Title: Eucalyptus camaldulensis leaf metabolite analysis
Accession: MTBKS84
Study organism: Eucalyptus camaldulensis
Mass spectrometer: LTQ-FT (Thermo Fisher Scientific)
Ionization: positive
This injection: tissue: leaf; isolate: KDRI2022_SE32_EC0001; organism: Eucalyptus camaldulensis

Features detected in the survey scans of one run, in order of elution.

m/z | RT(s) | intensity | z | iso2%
704.330 | 2251 | 1.8e5 | 1 | -
687.303 | 2251 | 1.6e5 | 1 | -
709.285 | 2251 | 1.3e5 | 1 | -
497.203 | 2252 | 1.6e5 | 1 | -
633.294 | 2252 | 1.3e5 | 1 | -
661.285 | 2256 | 9.6e4 | 1 | -
376.039 | 2258 | 2.0e5 | - | -
615.208 | 2262 | 3.6e5 | 1 | -
549.234 | 2262 | 1.2e5 | 1 | -
563.250 | 2262 | 7.8e4 | 1 | -
499.291 | 2264 | 7.7e5 | 1 | -
516.317 | 2264 | 2.0e5 | 1 | -
521.273 | 2264 | 1.6e5 | 1 | -
499.299 | 2264 | 9.8e4 | 1 | -
547.218 | 2267 | 9.2e4 | 1 | 7
633.293 | 2269 | 1.2e5 | 1 | -
378.037 | 2276 | 1.5e5 | - | -
378.036 | 2285 | 2.1e5 | 1 | 38
235.181 | 2285 | 2.0e5 | 1 | -
376.039 | 2286 | 1.8e5 | 1 | -
521.202 | 2293 | 3.4e6 | 1 | 3
543.185 | 2293 | 4.5e5 | 1 | 3
503.192 | 2293 | 2.7e5 | 1 | -
1041.400 | 2293 | 1.9e5 | 1 | -
378.037 | 2293 | 1.7e5 | - | -
1063.382 | 2293 | 1.1e5 | 1 | -
713.337 | 2297 | 1.4e5 | 1 | -
708.382 | 2297 | 1.3e5 | 1 | -
535.218 | 2298 | 5.4e5 | 1 | 3
376.040 | 2298 | 1.4e5 | - | -
673.214 | 2300 | 2.4e5 | 1 | 7
551.286 | 2300 | 1.2e5 | 1 | -
631.203 | 2302 | 1.8e5 | 1 | -
563.249 | 2316 | 8.1e5 | 1 | 4
479.189 | 2316 | 3.4e5 | 1 | -
474.234 | 2316 | 1.3e5 | 1 | -
563.228 | 2316 | 1.1e5 | 1 | -
376.039 | 2324 | 1.9e5 | 1 | 105
729.332 | 2327 | 1.1e5 | 1 | -
724.377 | 2329 | 1.6e5 | 1 | 6
521.273 | 2333 | 1.8e5 | 1 | -
499.291 | 2333 | 1.2e5 | 1 | -
378.037 | 2334 | 1.9e5 | 1 | -
516.318 | 2334 | 1.5e5 | 1 | -
615.209 | 2334 | 9.3e4 | 1 | -
255.196 | 2337 | 7.8e4 | 1 | -
531.367 | 2338 | 1.2e5 | 1 | -
277.178 | 2340 | 1.0e5 | 1 | -
673.215 | 2341 | 1.0e5 | 1 | -
378.036 | 2346 | 1.8e5 | - | -
551.250 | 2346 | 9.9e4 | 1 | -
645.293 | 2349 | 4.9e5 | 1 | 9
609.282 | 2352 | 3.3e5 | 1 | -
376.039 | 2352 | 2.2e5 | 1 | 2
235.181 | 2352 | 2.0e5 | 1 | -
535.218 | 2352 | 1.6e5 | 1 | -
810.919 | 2352 | 1.1e5 | 2 | -
380.033 | 2352 | 8.5e4 | 1 | -
235.181 | 2357 | 1.6e5 | 1 | -
549.234 | 2369 | 1.8e5 | 1 | 3
376.039 | 2381 | 1.7e5 | - | -
235.181 | 2391 | 1.8e5 | - | -
378.037 | 2391 | 1.7e5 | - | -
235.181 | 2399 | 1.4e5 | - | -
376.039 | 2405 | 1.9e5 | 1 | 96
643.278 | 2412 | 2.1e5 | 1 | 5
378.037 | 2412 | 1.7e5 | 1 | 2
235.181 | 2415 | 1.8e5 | 1 | -
549.234 | 2417 | 1.0e5 | 1 | -
235.181 | 2424 | 1.6e5 | 1 | -
378.037 | 2430 | 1.5e5 | - | -
235.181 | 2442 | 1.5e5 | - | -
376.040 | 2442 | 1.4e5 | - | -
378.037 | 2445 | 1.3e5 | - | -
235.181 | 2450 | 1.9e5 | 1 | 2
378.036 | 2453 | 1.5e5 | 1 | -
235.181 | 2458 | 1.7e5 | - | -
376.038 | 2465 | 1.3e5 | - | -
629.393 | 2471 | 7.9e4 | 1 | -
329.142 | 2473 | 3.7e5 | - | -
657.278 | 2476 | 3.9e6 | 1 | 5
638.236 | 2476 | 3.2e5 | 1 | 5
376.039 | 2476 | 1.9e5 | 1 | 103
235.181 | 2476 | 1.8e5 | 1 | -
407.194 | 2476 | 1.7e5 | 1 | -
329.142 | 2477 | 5.6e5 | 2 | -
657.249 | 2480 | 5.2e5 | 1 | 6
657.292 | 2480 | 3.0e5 | 1 | 69
407.193 | 2480 | 1.4e5 | 1 | -
329.135 | 2480 | 1.0e5 | 2 | -
378.037 | 2483 | 1.7e5 | - | -
1032.536 | 2486 | 8.6e4 | 1 | -
235.181 | 2492 | 1.7e5 | 1 | -
376.039 | 2493 | 1.6e5 | - | -
378.036 | 2495 | 1.7e5 | - | -
235.181 | 2522 | 1.6e5 | 1 | -
699.358 | 2526 | 1.0e5 | 1 | -
694.402 | 2526 | 8.8e4 | 1 | -
481.426 | 2529 | 1.0e5 | 1 | -
646.233 | 2533 | 3.3e5 | 1 | 4
378.036 | 2533 | 1.6e5 | 1 | -
657.266 | 2533 | 1.4e5 | 1 | 6
657.278 | 2535 | 1.4e6 | 1 | 7
329.142 | 2536 | 2.8e5 | 2 | -
657.249 | 2536 | 2.2e5 | 1 | 6
407.193 | 2538 | 8.5e4 | 1 | -
378.036 | 2540 | 1.4e5 | - | -
378.035 | 2549 | 1.2e5 | - | -
599.411 | 2550 | 4.1e5 | 1 | 9
699.360 | 2552 | 9.9e4 | 1 | -
376.039 | 2554 | 1.8e5 | 1 | 104
235.181 | 2554 | 1.7e5 | 1 | 2
810.418 | 2554 | 1.3e5 | - | -
610.292 | 2554 | 1.2e5 | - | -
694.404 | 2554 | 1.0e5 | 1 | -
271.189 | 2567 | 8.7e4 | 1 | -
271.188 | 2574 | 9.9e4 | - | -
378.036 | 2584 | 1.3e5 | 1 | -
235.181 | 2596 | 1.2e5 | - | -
646.233 | 2616 | 1.1e5 | 1 | 6
455.280 | 2623 | 8.3e4 | 1 | -
376.039 | 2629 | 1.1e5 | - | -
378.037 | 2630 | 1.1e5 | - | -
455.280 | 2630 | 9.3e4 | 1 | 4
235.181 | 2643 | 9.6e4 | - | -
378.036 | 2644 | 9.4e4 | - | -
376.040 | 2644 | 9.2e4 | - | -
235.181 | 2660 | 1.2e5 | - | -
235.181 | 2677 | 1.1e5 | - | -
376.038 | 2679 | 9.9e4 | 1 | 74
235.181 | 2686 | 1.2e5 | - | -
378.036 | 2687 | 1.0e5 | - | -
904.529 | 2696 | 8.2e4 | 1 | 17
378.036 | 2705 | 8.8e4 | - | -
378.035 | 2710 | 9.2e4 | - | -
904.529 | 2714 | 9.0e4 | 1 | 15
235.181 | 2719 | 9.5e4 | 1 | 10
376.038 | 2722 | 9.0e4 | - | -
920.525 | 2726 | 7.8e4 | 1 | 17
378.036 | 2729 | 9.2e4 | - | -
235.181 | 2730 | 8.9e4 | - | -
235.181 | 2736 | 1.1e5 | 1 | 2
235.181 | 2741 | 8.2e4 | 1 | 2
1123.681 | 2754 | 1.7e5 | 1 | 26
378.036 | 2754 | 8.4e4 | 1 | 43
376.038 | 2756 | 8.7e4 | - | -
235.181 | 2783 | 9.3e4 | 1 | -
235.181 | 2812 | 9.1e4 | 1 | -
376.038 | 2836 | 8.1e4 | 1 | 108
455.280 | 2839 | 2.8e5 | 1 | 4
473.290 | 2839 | 2.2e5 | 1 | 4
501.177 | 2848 | 8.0e4 | 1 | -
621.272 | 2873 | 1.5e5 | 1 | 9
747.431 | 2875 | 2.2e5 | 1 | 9
763.426 | 2875 | 9.5e4 | 1 | 13
742.476 | 2875 | 9.1e4 | 1 | -
473.290 | 2905 | 1.1e5 | 1 | 4
455.280 | 2909 | 1.9e5 | 1 | 3
779.458 | 2911 | 9.3e4 | 1 | 9
235.181 | 2983 | 7.8e4 | - | -
610.292 | 3004 | 1.8e5 | - | -
309.999 | 3004 | 1.6e5 | 1 | 13
308.003 | 3004 | 1.4e5 | 1 | 11
811.433 | 3004 | 9.6e4 | - | -
610.285 | 3010 | 1.8e5 | - | -
610.286 | 3021 | 2.1e5 | - | -
610.286 | 3076 | 2.3e5 | - | -
609.282 | 3110 | 7.4e5 | - | -
810.419 | 3110 | 2.5e5 | 2 | -
1101.701 | 3155 | 1.1e5 | 1 | 22
